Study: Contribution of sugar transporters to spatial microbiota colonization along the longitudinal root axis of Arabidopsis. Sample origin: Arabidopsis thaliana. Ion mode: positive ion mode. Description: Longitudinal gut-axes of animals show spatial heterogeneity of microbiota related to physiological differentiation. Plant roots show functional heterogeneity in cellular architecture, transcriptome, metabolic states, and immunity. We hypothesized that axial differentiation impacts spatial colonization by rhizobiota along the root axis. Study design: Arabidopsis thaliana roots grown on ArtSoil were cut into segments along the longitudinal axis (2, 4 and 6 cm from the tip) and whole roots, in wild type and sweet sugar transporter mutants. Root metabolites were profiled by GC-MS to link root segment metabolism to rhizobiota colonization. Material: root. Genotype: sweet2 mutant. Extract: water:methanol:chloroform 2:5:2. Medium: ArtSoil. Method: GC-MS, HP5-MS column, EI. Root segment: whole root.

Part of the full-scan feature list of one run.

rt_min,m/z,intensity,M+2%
16.86,81.1,2.7e4,-
16.87,337.3,4.6e4,-
16.92,79.1,4.0e4,-
16.97,333.1,5.6e4,18
17.05,117.0,6.2e5,4
17.05,132.0,3.7e5,-
17.05,73.1,3.4e5,-
17.05,129.0,2.6e5,-
17.05,75.0,2.4e5,6
17.05,201.1,9.2e4,-
17.05,131.0,8.8e4,-
17.05,297.3,4.9e4,-
17.05,69.1,4.9e4,-
17.05,83.1,3.4e4,-
17.05,116.0,3.3e4,-
17.05,97.1,3.3e4,-
17.05,95.1,2.8e4,-
17.06,341.3,8.4e5,7
17.06,145.1,2.5e5,-
17.06,356.3,1.1e5,8
17.06,133.1,8.1e4,-
17.06,313.2,5.3e4,-
17.06,257.2,3.2e4,9
17.06,185.1,3.1e4,-
17.06,187.1,3.0e4,-
17.06,159.1,2.9e4,8
17.08,202.1,1.3e5,12
17.09,227.0,6.4e4,-
17.09,211.0,4.3e4,-
17.10,299.1,7.9e4,15
17.10,315.1,5.0e4,26
17.10,243.1,3.9e4,-
17.12,242.1,8.5e4,-
17.12,156.1,4.9e4,10
17.12,183.1,4.0e4,9
17.12,128.1,3.5e4,-
17.12,414.2,2.8e5,16
17.12,325.1,4.0e4,-
17.20,103.0,2.6e4,10
17.20,333.1,5.9e4,-
17.29,147.0,1.1e5,-
17.29,221.1,9.8e4,13
17.29,73.1,9.8e4,-
17.29,341.0,3.2e4,24
17.29,429.1,1.5e5,29
17.29,355.1,1.4e5,23
17.29,281.0,7.9e4,17
17.29,207.0,4.6e4,14
17.29,295.1,2.7e4,20
17.38,218.1,3.2e4,10
17.83,315.1,3.1e4,14
17.83,299.1,2.8e4,17
17.92,299.1,8.7e4,14
17.92,73.1,8.2e4,-
17.92,387.1,6.8e4,21
17.92,217.1,2.8e4,13
17.92,247.1,2.8e4,11
18.24,147.1,1.6e5,9
18.24,429.1,1.6e5,28
18.24,221.1,1.6e5,14
18.24,281.0,1.5e5,18
18.24,355.1,1.5e5,24
18.24,73.1,1.5e5,-
18.24,503.2,7.2e4,-
18.24,207.0,7.0e4,14
18.24,341.0,4.8e4,23
18.24,295.1,4.6e4,20
18.24,505.2,2.6e4,18
18.25,217.1,2.7e4,-
18.56,318.1,3.0e4,17
19.01,204.1,5.1e4,10
19.04,217.1,3.5e4,-
19.13,355.1,3.2e5,24
19.13,221.1,2.3e5,14
19.13,281.0,2.0e5,18
19.13,147.1,1.9e5,9
19.13,73.1,1.7e5,-
19.13,429.1,1.5e5,-
19.13,207.0,9.7e4,13
19.13,503.2,7.0e4,-
19.13,295.1,6.9e4,18
19.13,341.0,6.1e4,22
19.13,431.1,4.5e4,12
19.13,415.1,3.1e4,28
19.13,267.0,3.0e4,18
19.13,369.1,3.0e4,25
19.13,401.0,2.7e4,27
19.13,505.2,2.6e4,16
19.51,186.1,6.3e4,7
19.96,361.2,3.1e6,16
19.96,217.1,9.5e5,11
19.96,73.1,7.5e5,10
19.96,147.1,5.2e5,12
19.96,437.2,5.0e5,21
19.96,271.1,3.7e5,12
19.96,169.1,2.9e5,8
19.96,243.1,2.1e5,29
19.96,103.0,2.1e5,5
19.96,129.0,1.9e5,23
19.96,319.2,1.8e5,-
19.96,191.1,1.5e5,11
19.96,331.2,9.0e4,25
19.96,205.1,9.0e4,-
19.96,204.1,8.8e4,-
19.96,230.1,7.8e4,-
19.96,320.2,7.3e4,-
19.96,189.1,7.2e4,-
19.96,229.1,5.9e4,-
19.96,257.1,5.8e4,-
19.96,133.0,5.7e4,13
19.96,117.0,5.1e4,14
19.96,231.1,4.9e4,-
19.96,157.0,4.8e4,17
19.96,305.1,3.6e4,-
19.96,143.0,3.5e4,-
19.96,155.1,3.2e4,-
19.96,321.2,3.2e4,14
19.96,203.1,3.0e4,-
19.96,291.1,3.0e4,-
19.96,345.1,2.8e4,-
19.96,215.1,2.8e4,-
19.96,355.1,3.4e5,24
19.96,221.1,2.9e5,13
19.96,429.1,2.5e5,-
19.96,451.3,2.1e5,22
19.96,281.0,2.0e5,19
19.96,207.0,1.3e5,12
19.96,295.1,8.9e4,19
19.96,431.1,7.8e4,14
19.96,341.0,7.0e4,24
19.96,259.1,3.8e4,10
19.96,267.0,3.3e4,20
19.96,415.1,3.1e4,28
19.96,401.0,2.9e4,27
19.97,503.2,5.8e4,-
19.97,369.1,4.3e4,25
20.58,185.1,4.9e4,-
20.58,361.2,3.1e4,17
20.67,204.1,4.3e4,10
20.67,217.1,2.7e4,14
20.67,361.2,3.4e4,17
20.74,355.1,2.7e5,24
20.74,221.1,2.5e5,13
20.74,281.0,2.1e5,18
20.74,147.1,1.9e5,9
20.74,73.1,1.6e5,-
20.74,207.0,1.2e5,13
20.74,295.1,8.6e4,19
20.74,341.0,6.6e4,22
20.74,369.1,4.4e4,25
20.74,267.0,3.5e4,20
20.74,415.0,2.7e4,29
20.74,429.1,2.3e5,29
20.74,503.1,8.4e4,-
20.74,505.2,3.0e4,14
20.74,401.0,2.7e4,28
21.40,204.1,6.9e4,10
21.40,239.1,3.6e4,5
21.40,217.1,3.3e4,-
21.47,147.1,1.6e5,10
21.47,73.1,1.3e5,-
21.47,267.0,2.7e4,23
21.47,355.1,2.4e5,24
21.47,221.1,2.2e5,13
21.47,281.0,1.7e5,18
21.47,429.1,1.6e5,30
21.47,295.1,7.5e4,20
21.47,503.2,6.7e4,-
21.47,341.0,5.1e4,26
21.47,369.1,3.8e4,27
21.61,204.1,6.1e4,10
21.62,217.1,3.4e4,-
21.63,191.1,2.9e4,-
21.95,73.1,1.0e5,-
21.95,324.2,9.8e4,12
21.95,361.2,8.4e4,16
21.95,217.1,7.5e4,14
21.95,169.1,2.8e4,10
21.95,129.0,2.6e4,-
21.99,204.1,2.6e5,9
21.99,191.1,5.0e4,-
22.15,221.1,1.7e5,13
22.15,281.0,1.4e5,18
22.15,147.1,1.3e5,11
22.15,73.1,1.1e5,-
22.15,295.1,6.2e4,19
22.15,341.0,4.3e4,25
22.15,369.1,3.1e4,24
22.16,355.1,1.9e5,23
22.16,429.1,1.3e5,-
22.16,503.2,4.4e4,-
22.16,431.1,4.1e4,11
22.88,73.1,6.8e4,-
22.88,341.0,2.6e4,24
22.88,221.1,1.0e5,14
22.88,355.1,1.0e5,22
22.88,147.1,9.3e4,-
22.88,281.0,8.7e4,19
22.88,429.1,7.4e4,30
22.88,295.1,3.9e4,18
